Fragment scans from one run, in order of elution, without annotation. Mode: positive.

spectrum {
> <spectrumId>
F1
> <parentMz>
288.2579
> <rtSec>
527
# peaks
#1 79.022   105
#2 88.076   999
#3 106.082   83
#4 147.114   92
#5 150.192   62
#6 189.226   56
#7 227.208   972
#8 240.028   75
#9 249.086   91
}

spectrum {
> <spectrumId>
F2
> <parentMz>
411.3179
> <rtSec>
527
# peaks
#1 95.050   53
#2 106.045   74
#3 109.100   62
#4 128.884   41
#5 131.085   39
#6 137.097   50
#7 179.106   999
#8 199.150   30
#9 209.150   47
#10 261.193   48
#11 275.121   49
#12 279.239   118
#13 289.069   28
#14 297.131   33
#15 297.244   48
#16 372.812   34
#17 375.287   129
#18 393.314   38
}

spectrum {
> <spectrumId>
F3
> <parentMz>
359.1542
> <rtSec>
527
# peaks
#1 152.042   38
#2 191.068   294
#3 195.066   999
#4 213.148   25
#5 228.173   25
#6 235.782   31
#7 251.142   26
#8 297.247   30
#9 341.133   61
#10 341.195   30
#11 357.087   20
}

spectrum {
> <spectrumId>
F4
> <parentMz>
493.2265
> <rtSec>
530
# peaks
#1 81.069   56
#2 99.079   22
#3 108.044   28
#4 109.065   34
#5 127.075   626
#6 127.098   46
#7 136.040   609
#8 137.050   24
#9 146.019   31
#10 164.035   999
#11 219.075   284
#12 229.140   146
#13 247.069   220
#14 265.087   32
#15 305.158   21
}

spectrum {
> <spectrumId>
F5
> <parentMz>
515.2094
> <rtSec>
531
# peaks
#1 124.039   270
#2 127.075   132
#3 158.031   165
#4 186.017   999
#5 187.012   47
#6 208.051   32
#7 208.094   57
#8 251.141   239
#9 259.067   97
#10 287.057   112
#11 352.173   951
#12 353.178   123
#13 393.207   60
#14 515.202   947
}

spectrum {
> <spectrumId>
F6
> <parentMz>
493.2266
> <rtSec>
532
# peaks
#1 108.040   27
#2 109.061   36
#3 127.076   668
#4 136.040   429
#5 142.989   24
#6 164.035   999
#7 165.035   30
#8 201.055   29
#9 219.076   264
#10 229.145   112
#11 230.051   22
#12 247.071   528
#13 248.062   73
#14 265.085   114
}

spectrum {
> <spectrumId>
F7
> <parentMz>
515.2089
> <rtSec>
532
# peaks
#1 80.062   163
#2 124.037   193
#3 127.076   71
#4 183.093   90
#5 186.015   335
#6 239.000   53
#7 251.117   168
#8 287.060   131
#9 318.997   76
#10 352.174   999
#11 357.256   66
#12 385.137   55
}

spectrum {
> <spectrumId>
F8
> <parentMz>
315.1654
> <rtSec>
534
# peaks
#1 201.052   48
#2 215.069   35
#3 223.074   63
#4 237.093   43
#5 241.085   823
#6 255.101   807
#7 257.117   91
#8 297.149   999
#9 297.193   72
#10 298.153   39
}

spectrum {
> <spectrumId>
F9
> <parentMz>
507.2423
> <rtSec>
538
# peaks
#1 127.077   430
#2 136.040   395
#3 138.013   21
#4 178.050   999
#5 219.079   104
#6 229.141   159
#7 243.074   63
#8 261.089   499
#9 279.100   69
}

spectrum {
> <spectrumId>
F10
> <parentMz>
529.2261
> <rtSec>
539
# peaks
#1 48.069   66
#2 124.035   61
#3 127.075   132
#4 181.101   81
#5 200.032   999
#6 251.149   53
#7 283.074   57
#8 301.088   74
#9 301.119   60
#10 344.028   45
#11 352.172   176
#12 500.321   48
#13 529.219   544
}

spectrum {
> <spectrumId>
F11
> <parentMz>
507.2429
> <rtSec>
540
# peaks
#1 51.073   32
#2 90.033   45
#3 109.062   71
#4 127.076   475
#5 136.014   28
#6 136.041   512
#7 160.038   67
#8 161.042   37
#9 166.037   24
#10 178.051   999
#11 219.074   128
#12 221.089   29
#13 229.150   152
#14 243.084   29
#15 261.088   375
#16 262.064   31
#17 279.098   82
#18 350.998   33
#19 360.133   29
#20 460.992   25
#21 461.184   20
}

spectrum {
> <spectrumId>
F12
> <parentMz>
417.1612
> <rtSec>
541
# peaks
#1 163.153   80
#2 178.060   113
#3 195.065   923
#4 195.101   55
#5 197.150   37
#6 206.056   96
#7 215.132   69
#8 221.035   68
#9 221.081   923
#10 221.151   35
#11 228.819   97
#12 324.090   56
#13 389.156   999
#14 390.162   51
}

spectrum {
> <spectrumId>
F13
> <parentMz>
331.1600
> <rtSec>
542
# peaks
#1 83.084   36
#2 101.023   24
#3 109.105   22
#4 112.076   32
#5 121.104   24
#6 123.083   25
#7 140.983   22
#8 141.070   26
#9 171.838   21
#10 199.039   92
#11 213.053   126
#12 223.073   73
#13 239.108   21
#14 241.086   761
#15 255.100   867
#16 257.077   23
#17 285.168   32
#18 297.149   999
#19 299.132   158
}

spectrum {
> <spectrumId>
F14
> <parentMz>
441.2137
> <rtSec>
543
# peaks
#1 95.050   103
#2 103.053   231
#3 131.049   999
#4 152.143   75
#5 162.048   73
#6 165.017   89
#7 173.125   88
#8 182.078   198
#9 183.078   75
#10 185.091   161
#11 202.118   86
#12 242.130   138
#13 243.124   81
#14 247.145   85
#15 258.111   103
#16 259.112   79
#17 275.157   86
#18 314.208   81
#19 346.146   211
#20 366.165   86
#21 381.141   82
#22 386.213   179
}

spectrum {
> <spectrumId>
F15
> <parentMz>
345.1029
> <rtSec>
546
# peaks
#1 117.067   78
#2 163.024   76
#3 199.041   95
#4 215.069   456
#5 217.050   740
#6 217.081   79
#7 229.088   366
#8 231.065   642
#9 235.061   198
#10 242.000   75
#11 245.077   72
#12 249.089   110
#13 255.248   73
#14 257.076   144
#15 259.092   73
#16 271.091   248
#17 273.128   119
#18 289.107   747
#19 303.121   999
#20 303.348   105
#21 315.051   214
#22 330.073   870
}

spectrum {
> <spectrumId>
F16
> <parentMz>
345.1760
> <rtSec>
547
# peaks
#1 199.038   36
#2 215.071   169
#3 217.050   471
#4 217.093   23
#5 229.086   262
#6 231.063   355
#7 235.060   82
#8 245.073   23
#9 249.080   28
#10 257.084   171
#11 271.098   164
#12 271.135   30
#13 285.113   30
#14 289.106   768
#15 303.122   999
#16 313.140   26
#17 330.075   76
}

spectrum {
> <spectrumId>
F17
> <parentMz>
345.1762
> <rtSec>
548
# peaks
#1 201.056   30
#2 215.071   288
#3 217.051   509
#4 229.086   209
#5 231.064   192
#6 235.066   105
#7 239.071   31
#8 243.106   22
#9 245.083   39
#10 249.076   30
#11 257.083   214
#12 271.096   187
#13 273.115   40
#14 285.111   26
#15 287.130   43
#16 289.107   999
#17 303.123   869
#18 303.161   48
#19 330.072   75
}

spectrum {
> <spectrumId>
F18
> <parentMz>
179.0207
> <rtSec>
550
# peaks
#1 84.094   47
#2 84.999   76
#3 88.058   40
#4 97.987   39
#5 101.004   999
#6 103.009   156
#7 111.042   51
#8 112.986   31
#9 118.924   28
#10 119.004   31
#11 121.029   360
#12 127.026   51
#13 134.953   61
#14 144.030   134
#15 149.059   998
#16 150.065   454
#17 151.058   36
#18 160.961   28
#19 162.040   51
#20 162.045   79
#21 165.055   123
#22 167.050   82
}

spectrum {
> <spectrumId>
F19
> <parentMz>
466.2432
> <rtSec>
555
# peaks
#1 61.049   21
#2 95.087   20
#3 97.084   20
#4 107.088   27
#5 135.118   127
#6 163.153   21
#7 177.165   88
#8 179.164   29
#9 181.893   20
#10 189.171   21
#11 199.016   999
#12 201.037   21
#13 213.034   55
#14 217.002   21
#15 227.052   38
#16 255.083   92
#17 267.081   112
#18 293.102   35
#19 307.102   22
#20 343.692   22
#21 389.189   323
}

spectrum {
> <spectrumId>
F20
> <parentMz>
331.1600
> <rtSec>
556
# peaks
#1 199.039   136
#2 201.055   28
#3 203.030   23
#4 213.052   98
#5 215.070   22
#6 217.052   58
#7 241.089   38
#8 243.064   40
#9 244.112   34
#10 255.102   999
#11 255.150   24
#12 256.105   53
#13 257.078   29
#14 259.095   21
#15 297.148   87
#16 298.157   28
#17 299.127   453
}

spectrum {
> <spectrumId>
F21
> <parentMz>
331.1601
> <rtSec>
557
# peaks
#1 188.047   32
#2 199.039   114
#3 200.044   20
#4 201.051   32
#5 203.035   29
#6 213.056   102
#7 215.070   27
#8 217.049   22
#9 231.064   20
#10 241.087   80
#11 243.061   46
#12 244.109   129
#13 255.101   999
#14 257.081   33
#15 259.094   35
#16 297.143   138
#17 299.127   530
}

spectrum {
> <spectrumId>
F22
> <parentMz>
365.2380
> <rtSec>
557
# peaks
#1 69.073   26
#2 81.069   35
#3 97.065   25
#4 133.065   149
#5 134.085   28
#6 143.046   27
#7 143.085   48
#8 157.103   27
#9 159.117   41
#10 161.060   562
#11 171.076   97
#12 171.137   34
#13 172.085   27
#14 175.080   57
#15 187.111   494
#16 189.134   35
#17 195.117   52
#18 199.771   25
#19 201.127   82
#20 203.144   123
#21 213.129   109
#22 231.138   999
}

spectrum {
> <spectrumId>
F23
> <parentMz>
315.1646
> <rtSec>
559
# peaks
#1 149.061   25
#2 166.084   21
#3 199.114   20
#4 201.055   37
#5 213.093   41
#6 223.074   132
#7 223.107   23
#8 226.063   54
#9 237.091   21
#10 241.086   999
#11 255.102   749
#12 259.096   514
#13 273.111   471
#14 297.148   702
}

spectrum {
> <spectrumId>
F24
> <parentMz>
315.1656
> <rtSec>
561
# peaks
#1 213.091   27
#2 223.075   129
#3 226.063   34
#4 237.088   25
#5 241.085   999
#6 243.101   22
#7 255.101   784
#8 259.096   195
#9 273.114   163
#10 297.149   824
}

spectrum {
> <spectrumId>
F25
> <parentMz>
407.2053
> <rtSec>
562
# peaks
#1 81.074   40
#2 135.113   110
#3 149.137   47
#4 151.190   26
#5 189.097   29
#6 189.167   72
#7 191.180   107
#8 197.113   46
#9 199.017   999
#10 199.044   30
#11 200.022   92
#12 213.032   45
#13 217.019   43
#14 251.048   30
#15 253.064   32
#16 267.079   26
#17 293.090   37
#18 319.117   24
#19 320.105   28
#20 343.228   29
#21 361.114   44
#22 389.188   126
}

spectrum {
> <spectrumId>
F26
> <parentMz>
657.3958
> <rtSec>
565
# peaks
#1 121.101   39
#2 135.121   30
#3 191.178   67
#4 201.164   45
#5 209.191   558
#6 210.194   41
#7 219.174   84
#8 229.160   29
#9 237.184   489
#10 238.189   31
#11 247.169   190
#12 251.165   40
#13 255.195   999
#14 256.195   37
#15 265.180   240
#16 266.181   31
#17 275.163   78
#18 283.190   627
#19 293.174   150
#20 311.185   382
#21 312.187   28
#22 329.194   66
}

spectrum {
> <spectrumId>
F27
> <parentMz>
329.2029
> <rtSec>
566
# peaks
#1 83.084   33
#2 95.087   31
#3 97.102   71
#4 107.083   28
#5 109.100   33
#6 111.115   51
#7 125.133   27
#8 135.117   37
#9 177.162   28
#10 191.179   116
#11 201.163   54
#12 209.190   872
#13 219.173   76
#14 229.157   44
#15 237.185   442
#16 247.169   128
#17 251.164   30
#18 255.195   999
#19 257.157   29
#20 265.179   207
#21 283.187   93
#22 293.176   108
}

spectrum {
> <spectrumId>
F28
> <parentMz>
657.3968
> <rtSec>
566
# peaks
#1 93.071   29
#2 97.065   32
#3 109.104   33
#4 111.120   32
#5 177.165   34
#6 191.180   68
#7 209.191   361
#8 210.188   29
#9 219.172   48
#10 237.185   576
#11 247.169   285
#12 251.163   39
#13 255.195   999
#14 256.200   60
#15 265.178   274
#16 275.164   101
#17 283.190   679
#18 283.231   32
#19 284.193   34
#20 293.173   217
#21 311.183   363
#22 329.193   75
}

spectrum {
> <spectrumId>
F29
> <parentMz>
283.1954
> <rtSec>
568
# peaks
#1 48.911   63
#2 81.067   49
#3 97.064   101
#4 97.080   66
#5 97.100   64
#6 102.093   57
#7 109.100   105
#8 115.075   51
#9 119.087   44
#10 121.101   94
#11 135.081   45
#12 135.118   48
#13 145.103   45
#14 151.080   45
#15 153.130   53
#16 191.177   157
#17 209.190   999
#18 219.176   221
#19 237.180   160
#20 247.167   66
#21 255.196   167
#22 265.181   138
}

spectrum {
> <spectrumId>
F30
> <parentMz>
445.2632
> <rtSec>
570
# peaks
#1 95.050   78
#2 99.039   51
#3 107.090   64
#4 114.911   40
#5 134.106   40
#6 153.089   126
#7 251.218   65
#8 287.115   37
#9 288.130   146
#10 315.230   42
#11 325.204   85
#12 325.251   45
#13 326.209   22
#14 378.146   41
#15 385.232   999
#16 386.433   27
#17 403.191   91
#18 404.210   765
#19 421.239   37
#20 422.221   211
#21 439.332   45
}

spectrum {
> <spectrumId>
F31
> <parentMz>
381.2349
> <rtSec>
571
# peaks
#1 99.080   127
#2 119.085   92
#3 131.084   151
#4 133.065   104
#5 143.086   184
#6 149.059   127
#7 157.101   89
#8 159.116   124
#9 173.095   169
#10 173.133   230
#11 183.116   87
#12 185.132   229
#13 187.111   112
#14 189.127   304
#15 201.128   314
#16 205.123   83
#17 207.137   153
#18 211.112   201
#19 217.121   449
#20 229.122   839
#21 247.132   999
#22 265.143   304
}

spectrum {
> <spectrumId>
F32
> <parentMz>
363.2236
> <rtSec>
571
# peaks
#1 81.070   49
#2 99.080   116
#3 143.086   148
#4 149.059   107
#5 157.106   50
#6 161.059   67
#7 173.130   40
#8 175.076   73
#9 177.054   64
#10 179.071   40
#11 183.119   38
#12 185.131   999
#13 187.073   98
#14 199.114   37
#15 201.128   66
#16 211.106   28
#17 217.121   73
#18 219.138   41
#19 229.123   480
#20 229.152   37
#21 247.132   861
#22 265.144   226
}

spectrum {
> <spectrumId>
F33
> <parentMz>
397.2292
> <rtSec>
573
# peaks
#1 81.071   219
#2 101.061   80
#3 119.085   66
#4 149.059   93
#5 159.078   266
#6 163.075   796
#7 165.057   139
#8 173.097   55
#9 173.130   72
#10 183.121   50
#11 189.128   152
#12 191.139   55
#13 199.108   76
#14 201.127   285
#15 207.135   57
#16 217.116   51
#17 219.137   999
#18 233.117   76
#19 245.116   129
#20 263.126   95
#21 281.133   55
#22 397.226   92
}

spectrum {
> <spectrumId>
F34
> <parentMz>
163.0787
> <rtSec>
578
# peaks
#1 70.053   107
#2 75.025   139
#3 84.959   85
#4 103.052   248
#5 106.870   148
#6 117.052   98
#7 121.067   102
#8 127.094   106
#9 131.023   93
#10 131.047   638
#11 145.062   126
#12 146.936   78
#13 147.039   76
#14 147.078   78
#15 159.018   85
#16 163.076   999
}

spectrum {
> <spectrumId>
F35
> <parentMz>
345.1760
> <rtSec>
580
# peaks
#1 55.004   60
#2 91.056   94
#3 117.071   55
#4 131.082   75
#5 140.028   62
#6 154.073   70
#7 177.224   61
#8 199.037   237
#9 213.101   76
#10 217.046   168
#11 229.091   95
#12 231.062   282
#13 243.098   120
#14 249.079   87
#15 255.099   99
#16 257.080   128
#17 271.098   166
#18 273.112   999
#19 289.115   162
#20 303.123   209
#21 313.135   241
#22 330.068   87
}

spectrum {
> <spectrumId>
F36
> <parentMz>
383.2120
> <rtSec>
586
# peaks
#1 183.026   737
#2 293.218   493
#3 305.189   205
#4 321.210   999
#5 351.177   429
#6 365.192   813
}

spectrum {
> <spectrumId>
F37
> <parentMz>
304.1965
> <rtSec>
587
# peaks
#1 79.018   447
#2 135.047   356
#3 145.062   419
#4 181.159   279
#5 203.107   999
#6 214.948   300
#7 231.107   265
#8 263.169   265
#9 268.875   238
}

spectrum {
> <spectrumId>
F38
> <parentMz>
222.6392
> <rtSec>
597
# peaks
#1 106.035   72
#2 121.104   124
#3 164.053   108
#4 170.104   95
#5 171.109   121
#6 176.944   63
#7 181.098   86
#8 184.995   97
#9 192.991   101
#10 197.122   128
#11 202.125   229
#12 207.032   999
#13 209.012   70
#14 211.126   158
}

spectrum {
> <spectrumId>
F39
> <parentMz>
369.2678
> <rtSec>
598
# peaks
#1 93.070   92
#2 257.074   59
#3 328.226   64
#4 337.033   44
#5 369.263   999
}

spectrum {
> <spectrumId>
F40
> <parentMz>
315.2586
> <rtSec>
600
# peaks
#1 67.056   93
#2 85.102   178
#3 91.051   92
#4 93.076   134
#5 105.033   102
#6 113.097   177
#7 127.078   95
#8 131.107   112
#9 133.101   199
#10 145.132   95
#11 149.067   160
#12 151.144   92
#13 155.107   280
#14 167.154   109
#15 177.155   92
#16 223.068   146
#17 228.140   92
#18 241.089   136
#19 243.133   129
#20 243.207   206
#21 261.222   127
#22 279.232   999
}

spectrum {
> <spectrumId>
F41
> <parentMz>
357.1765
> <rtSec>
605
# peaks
#1 105.070   35
#2 107.047   56
#3 121.066   22
#4 131.051   23
#5 133.065   29
#6 138.066   64
#7 139.081   22
#8 150.068   36
#9 159.084   40
#10 162.068   88
#11 163.076   367
#12 164.081   36
#13 165.054   150
#14 165.092   999
#15 178.069   33
#16 179.069   32
#17 191.107   197
#18 193.085   352
#19 194.095   519
#20 357.172   48
}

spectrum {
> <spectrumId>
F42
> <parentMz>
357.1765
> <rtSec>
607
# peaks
#1 103.054   46
#2 107.049   46
#3 135.081   37
#4 138.066   26
#5 149.059   20
#6 150.073   38
#7 162.067   24
#8 163.076   337
#9 165.054   149
#10 165.092   999
#11 166.092   24
#12 179.071   56
#13 191.105   271
#14 193.086   252
#15 194.095   761
#16 194.126   33
#17 219.101   45
#18 308.130   27
#19 339.160   29
#20 357.174   70
}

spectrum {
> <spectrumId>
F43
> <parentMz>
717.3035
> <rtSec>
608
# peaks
#1 151.074   35
#2 165.052   22
#3 195.066   428
#4 221.081   446
#5 249.076   999
#6 250.079   43
#7 317.140   94
#8 353.138   44
#9 381.130   92
#10 389.160   422
#11 390.162   22
#12 417.154   92
}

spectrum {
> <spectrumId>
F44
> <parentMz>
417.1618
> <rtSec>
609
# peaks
#1 178.062   42
#2 180.044   37
#3 195.066   999
#4 206.058   45
#5 221.082   931
#6 249.076   122
#7 339.177   51
#8 389.159   456
}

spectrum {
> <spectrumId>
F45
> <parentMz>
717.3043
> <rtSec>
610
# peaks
#1 151.075   36
#2 195.066   290
#3 221.079   287
#4 222.086   21
#5 249.076   999
#6 317.140   64
#7 335.124   27
#8 353.137   36
#9 381.137   79
#10 389.161   429
#11 390.156   21
#12 417.155   149
}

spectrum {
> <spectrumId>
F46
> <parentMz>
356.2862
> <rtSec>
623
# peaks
#1 95.083   245
#2 135.117   467
#3 140.069   384
#4 140.102   444
#5 140.121   564
#6 141.108   185
#7 141.134   236
#8 142.161   999
#9 149.125   180
#10 153.098   324
#11 156.171   287
#12 160.878   278
#13 169.162   245
#14 183.137   236
#15 184.176   259
#16 233.224   204
#17 247.079   444
#18 260.194   333
#19 279.229   430
#20 294.099   305
#21 296.255   356
#22 297.244   278
}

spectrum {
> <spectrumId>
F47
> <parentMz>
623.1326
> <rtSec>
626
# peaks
#1 73.915   42
#2 116.005   25
#3 151.040   77
#4 175.084   41
#5 213.052   26
#6 229.054   25
#7 257.047   190
#8 275.056   262
#9 287.055   101
#10 303.038   46
#11 315.029   36
#12 329.014   284
#13 347.005   47
#14 347.035   53
#15 531.075   612
#16 549.081   63
#17 559.072   190
#18 563.094   97
#19 564.096   35
#20 566.814   26
#21 591.093   999
#22 592.097   118
}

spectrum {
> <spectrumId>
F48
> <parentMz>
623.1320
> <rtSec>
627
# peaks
#1 151.046   101
#2 217.207   67
#3 229.048   65
#4 257.036   191
#5 271.054   110
#6 275.050   159
#7 287.055   101
#8 303.037   84
#9 315.029   146
#10 327.798   62
#11 329.007   554
#12 346.969   84
#13 347.013   77
#14 487.079   75
#15 513.069   77
#16 520.122   120
#17 531.072   408
#18 549.087   129
#19 559.064   310
#20 562.667   71
#21 591.092   999
#22 623.123   357
}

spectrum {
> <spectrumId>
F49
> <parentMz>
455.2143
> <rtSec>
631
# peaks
#1 137.058   655
#2 149.066   224
#3 163.044   341
#4 163.079   160
#5 189.089   184
#6 203.107   495
#7 205.096   408
#8 205.124   879
#9 205.153   100
#10 209.153   90
#11 235.092   134
#12 353.143   117
#13 371.129   127
#14 381.131   501
#15 382.839   104
#16 387.138   999
#17 409.195   261
#18 427.221   190
#19 437.193   104
#20 438.191   157
}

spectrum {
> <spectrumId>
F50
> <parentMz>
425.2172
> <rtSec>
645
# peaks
#1 109.101   30
#2 135.116   34
#3 153.127   78
#4 171.020   54
#5 177.163   33
#6 199.016   999
#7 213.029   27
#8 267.078   86
#9 321.126   143
#10 389.188   67
#11 407.198   181
}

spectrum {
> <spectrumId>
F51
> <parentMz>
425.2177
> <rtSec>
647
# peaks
#1 109.103   23
#2 135.117   49
#3 153.128   69
#4 171.021   27
#5 177.165   34
#6 199.017   999
#7 213.030   38
#8 267.077   87
#9 321.125   176
#10 389.188   112
#11 407.198   282
}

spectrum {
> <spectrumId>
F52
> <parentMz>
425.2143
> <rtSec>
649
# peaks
#1 107.054   20
#2 139.039   194
#3 165.020   482
#4 171.019   35
#5 179.030   55
#6 183.030   114
#7 199.016   525
#8 213.034   29
#9 273.073   22
#10 301.070   999
#11 301.117   22
#12 302.072   41
#13 321.125   36
#14 389.191   64
#15 407.198   92
}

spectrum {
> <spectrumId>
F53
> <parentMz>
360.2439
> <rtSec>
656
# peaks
#1 69.068   35
#2 109.068   39
#3 115.037   29
#4 121.098   27
#5 122.964   26
#6 139.141   27
#7 175.142   32
#8 191.181   65
#9 191.203   28
#10 209.194   222
#11 219.176   60
#12 233.152   35
#13 237.192   139
#14 247.167   54
#15 251.201   49
#16 255.193   284
#17 256.201   44
#18 265.178   59
#19 269.213   999
#20 297.206   360
#21 319.075   31
#22 325.198   56
}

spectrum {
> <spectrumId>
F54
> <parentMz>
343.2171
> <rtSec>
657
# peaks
#1 79.054   36
#2 81.071   31
#3 97.102   33
#4 101.023   35
#5 113.971   38
#6 115.050   28
#7 135.084   31
#8 135.113   60
#9 163.074   39
#10 173.096   28
#11 177.049   29
#12 191.179   86
#13 201.164   70
#14 209.189   738
#15 215.059   32
#16 219.176   40
#17 237.182   178
#18 247.167   53
#19 255.193   601
#20 265.181   107
#21 269.210   999
#22 297.203   261
}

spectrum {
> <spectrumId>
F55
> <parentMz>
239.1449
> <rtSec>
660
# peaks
#1 119.100   46
#2 137.090   104
#3 139.148   122
#4 176.967   86
#5 178.999   87
#6 221.079   177
#7 239.142   999
}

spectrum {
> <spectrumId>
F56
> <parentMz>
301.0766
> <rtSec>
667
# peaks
#1 79.022   24
#2 84.966   23
#3 90.065   22
#4 165.019   999
#5 165.044   37
#6 183.029   186
#7 242.281   21
#8 301.072   231
}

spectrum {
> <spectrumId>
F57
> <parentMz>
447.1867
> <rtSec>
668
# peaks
#1 187.007   151
#2 319.114   153
#3 323.056   999
#4 326.148   109
#5 364.071   54
#6 429.114   56
}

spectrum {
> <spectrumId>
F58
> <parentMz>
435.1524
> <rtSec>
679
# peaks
#1 115.054   54
#2 135.045   62
#3 163.039   67
#4 163.081   169
#5 177.057   51
#6 189.050   94
#7 191.068   205
#8 199.081   96
#9 215.070   208
#10 218.055   53
#11 219.067   999
#12 225.057   159
#13 229.045   191
#14 243.066   507
#15 244.076   237
#16 257.080   123
#17 361.135   71
#18 371.121   54
#19 389.139   83
#20 407.147   698
#21 407.196   120
#22 417.129   139
}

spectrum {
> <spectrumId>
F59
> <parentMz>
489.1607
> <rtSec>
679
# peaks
#1 206.757   44
#2 213.050   106
#3 214.060   999
#4 215.056   20
#5 283.057   109
#6 288.964   31
#7 297.070   140
#8 299.087   22
#9 330.105   31
#10 333.335   25
#11 429.130   22
#12 457.146   27
#13 457.227   28
}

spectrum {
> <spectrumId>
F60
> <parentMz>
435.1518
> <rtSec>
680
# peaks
#1 109.068   69
#2 121.069   65
#3 174.068   64
#4 177.055   58
#5 187.080   75
#6 187.110   70
#7 191.073   101
#8 197.058   65
#9 199.007   58
#10 215.073   198
#11 219.067   999
#12 229.057   136
#13 243.064   761
#14 244.070   120
#15 257.090   56
#16 354.092   61
#17 379.120   177
#18 381.098   55
#19 393.095   144
#20 399.107   52
#21 407.147   575
#22 417.127   163
}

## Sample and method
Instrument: Maxis II HD Bruker q-TOF
Study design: A spectral library dataset of NIH natural products plate 15 acquired with different MS/MS precursor filtering (isolation) windows from 0.5 to 10 Da. The design tests how window width affects acquisition; blanks are included.
Material: NIH natural products library plate 15
Method: filtering window 0.5 Da
Dataset: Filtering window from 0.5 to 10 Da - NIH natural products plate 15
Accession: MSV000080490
